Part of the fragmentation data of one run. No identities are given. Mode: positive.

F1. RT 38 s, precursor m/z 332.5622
83.076;7.0
105.032;13.1
115.063;5.9
123.056;26.8
136.058;29.3
141.066;6.4
149.060;100.0
150.055;9.5
173.053;6.1
197.131;5.9
207.053;7.0
218.045;5.9
219.012;5.3
250.056;5.6
273.104;9.5
279.939;6.7
281.041;7.8
290.029;7.8

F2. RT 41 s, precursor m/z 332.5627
97.034;6.2
105.034;7.3
118.038;4.8
123.053;23.2
124.057;8.0
136.058;9.1
149.060;100.0
150.068;6.2
151.063;5.0
175.976;6.2
255.054;4.4
329.985;6.3

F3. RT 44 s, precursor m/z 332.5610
84.076;6.5
105.033;10.6
106.031;5.1
109.101;4.8
123.056;23.9
129.045;6.0
136.061;26.3
149.061;100.0
150.066;13.7
188.145;6.0
190.060;8.9
197.125;7.7
214.075;7.0
228.038;5.3
273.155;7.7
276.932;8.4
279.862;4.8
326.114;5.1

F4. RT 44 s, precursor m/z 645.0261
188.920;42.4
229.034;42.4
257.052;37.3
273.956;45.8
280.935;30.5
285.083;37.3
327.964;33.9
348.872;50.9
350.808;37.3
420.849;32.2
493.911;37.3
495.967;54.2
501.355;40.7
501.922;35.6
508.878;50.9
622.041;47.5
630.708;50.9
645.024;100.0

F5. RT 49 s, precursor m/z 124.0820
84.958;10.9
124.085;100.0

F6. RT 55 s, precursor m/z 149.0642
91.059;52.0
103.040;37.0
105.033;100.0
106.033;28.8
122.019;31.5
126.995;39.7
130.007;30.1
132.003;38.3

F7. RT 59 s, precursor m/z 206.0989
105.034;10.0
114.988;8.8
130.060;10.9
132.049;5.5
132.079;16.2
137.080;5.2
142.065;5.7
144.082;13.3
146.062;47.4
147.064;6.4
158.989;6.0
159.093;25.5
160.062;5.5
160.101;8.8
161.038;6.4
170.061;16.4
188.032;7.9
188.071;100.0

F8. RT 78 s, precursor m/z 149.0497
78.882;33.7
84.042;31.6
102.966;26.3
105.036;100.0
107.060;30.5
125.001;17.9
130.967;22.1
134.940;17.9
139.981;17.9

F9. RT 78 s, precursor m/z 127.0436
81.031;5.7
82.035;5.7
84.904;5.5
84.959;44.8
92.015;8.2
102.970;9.9
127.040;100.0

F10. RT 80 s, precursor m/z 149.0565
84.959;4.8
86.021;3.6
93.070;3.9
99.002;3.6
104.004;3.7
105.035;5.8
122.017;3.9
128.021;3.2
135.037;4.3
149.060;100.0

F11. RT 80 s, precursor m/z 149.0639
78.997;19.0
88.007;17.3
105.033;100.0
125.000;18.2
132.103;16.5
146.032;26.4

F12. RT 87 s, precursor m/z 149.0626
78.998;4.9
104.051;4.4
105.032;11.9
106.033;6.0
109.077;3.6
116.007;3.6
118.041;3.2
122.003;2.9
124.036;4.8
128.019;8.3
130.086;9.4
132.008;5.8
137.969;4.6
141.049;4.6
147.055;4.4
149.059;100.0

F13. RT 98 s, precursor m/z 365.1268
86.095;84.2
137.048;79.0
163.069;63.1
199.148;57.9
217.032;65.8
222.010;57.9
224.916;57.9
225.995;57.9
229.036;84.2
253.106;63.1
261.058;89.5
268.909;68.4
280.901;71.0
284.036;100.0
294.867;55.2
338.963;68.4
339.183;55.2
345.961;79.0

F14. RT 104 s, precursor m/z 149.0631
80.992;22.5
102.092;25.2
105.034;100.0
118.051;22.5
128.019;26.1
130.007;24.3
132.100;28.8
133.990;22.5
135.046;28.8
146.034;25.2

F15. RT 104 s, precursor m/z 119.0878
78.984;25.0
84.955;41.7
96.993;38.1
113.961;29.8
119.089;100.0

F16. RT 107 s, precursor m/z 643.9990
186.093;58.8
208.958;61.7
236.043;52.9
240.905;55.9
258.125;100.0
281.085;94.1
308.187;88.2
337.092;52.9
371.955;82.3
390.823;61.7
391.388;76.4
394.816;85.3
433.069;58.8
488.948;88.2
499.527;58.8
528.998;50.0
542.570;52.9
570.339;67.6

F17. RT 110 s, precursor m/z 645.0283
236.030;58.4
266.859;66.7
286.286;91.7
287.029;61.1
328.822;77.8
337.108;80.6
348.701;66.7
401.918;91.7
414.875;58.4
446.077;75.0
446.902;55.6
472.896;55.6
493.952;58.4
510.999;75.0
511.909;100.0
542.915;88.9
556.909;80.6
634.806;58.4

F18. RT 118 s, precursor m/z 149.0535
97.987;20.0
104.005;27.0
105.031;100.0
142.980;29.0
144.960;25.0

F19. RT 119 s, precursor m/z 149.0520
91.052;41.3
105.022;95.6
109.081;73.9
122.019;47.8
125.959;54.3
130.085;100.0
131.078;39.1
132.002;43.5
138.033;43.5

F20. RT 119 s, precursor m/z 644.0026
131.006;6.9
244.925;4.6
276.915;9.1
287.948;8.4
349.957;8.6
352.993;5.8
357.855;6.9
374.405;6.9
393.024;6.9
500.923;5.3
507.051;15.0
526.408;5.3
531.039;4.8
582.000;7.9
602.023;15.5
616.438;6.6
631.212;7.1
644.012;100.0

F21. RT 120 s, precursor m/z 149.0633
84.961;4.8
105.034;18.6
123.114;5.6
127.046;8.2
128.952;6.1
130.082;11.2
131.974;6.4
134.947;5.3
149.061;100.0

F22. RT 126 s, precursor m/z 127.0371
82.064;6.6
84.921;4.8
84.960;37.4
102.034;5.0
109.033;10.5
127.039;100.0

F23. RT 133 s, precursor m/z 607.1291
164.991;4.9
273.022;5.9
314.985;10.0
318.136;5.7
337.103;100.0
338.073;4.7
338.113;13.5
345.930;5.9
371.006;4.7
395.706;5.1
427.439;5.9
436.962;4.7
462.011;5.7
463.002;4.9
471.467;5.1
483.467;5.9
492.666;4.5
554.588;4.7

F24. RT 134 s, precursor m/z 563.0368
158.954;6.1
271.028;10.3
292.729;7.7
292.911;5.7
293.015;100.0
294.016;20.2
295.007;11.2
311.033;5.1
312.021;4.6
336.012;5.0
365.110;6.2
368.037;4.6
380.915;4.4
405.158;4.0
427.104;4.8
428.161;4.0
459.218;4.8
470.478;5.3

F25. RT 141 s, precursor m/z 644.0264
138.054;80.5
168.068;58.5
227.131;58.5
243.944;61.0
316.970;68.3
336.863;100.0
373.973;58.5
419.069;78.0
436.001;63.4
445.892;90.3
462.857;58.5
472.034;53.7
494.892;68.3
532.405;63.4
549.587;78.0
569.087;56.1
582.706;58.5
586.618;56.1

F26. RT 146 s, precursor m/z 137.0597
79.052;7.5
94.042;5.7
97.993;8.0
98.016;9.0
122.034;18.0
126.030;4.3
135.034;16.5
137.058;100.0

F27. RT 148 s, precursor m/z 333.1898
120.082;10.2
123.075;7.6
133.096;7.6
149.058;100.0
149.096;9.6
149.198;15.9
150.064;22.3
151.102;9.6
157.010;8.0
160.014;7.3
169.088;7.0
184.995;7.6
239.064;7.6
251.058;7.6
270.957;11.1
288.001;8.6
317.312;7.3
331.164;7.0

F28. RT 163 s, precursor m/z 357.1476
86.089;8.8
116.070;6.8
163.076;6.3
185.014;6.3
191.148;7.7
209.011;7.1
227.080;11.0
227.138;7.4
251.228;7.4
254.088;6.6
274.083;7.4
283.986;8.5
293.087;7.4
308.843;6.6
326.119;7.7
328.078;9.0
348.998;6.6
357.149;100.0

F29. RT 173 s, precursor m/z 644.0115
128.021;10.7
245.992;8.4
247.995;9.6
337.099;11.6
345.042;11.9
353.964;8.4
380.017;8.4
387.143;10.2
390.771;11.3
445.942;9.0
477.533;8.4
500.952;7.8
502.910;8.4
520.519;10.2
573.031;7.8
611.194;10.2
623.281;9.9
644.009;100.0

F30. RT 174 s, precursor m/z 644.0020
116.003;70.4
239.085;65.9
253.113;61.3
296.001;61.3
317.013;70.4
333.982;56.8
343.055;72.7
348.089;59.1
368.020;72.7
416.510;72.7
453.969;100.0
519.995;59.1
534.066;72.7
551.145;61.3
562.016;81.8
567.082;100.0
602.043;86.3
608.450;65.9

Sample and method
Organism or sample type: Homo sapiens
Instrument: impact
Study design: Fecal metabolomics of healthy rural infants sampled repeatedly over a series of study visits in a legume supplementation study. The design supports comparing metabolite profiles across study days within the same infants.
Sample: extract: ethanol-water (9:1); clinical group: healthy; material: feces; time: day 18; method: C18 reverse phase, ESI positive, Maxis Impact HD
Study: Malawi Legume Study
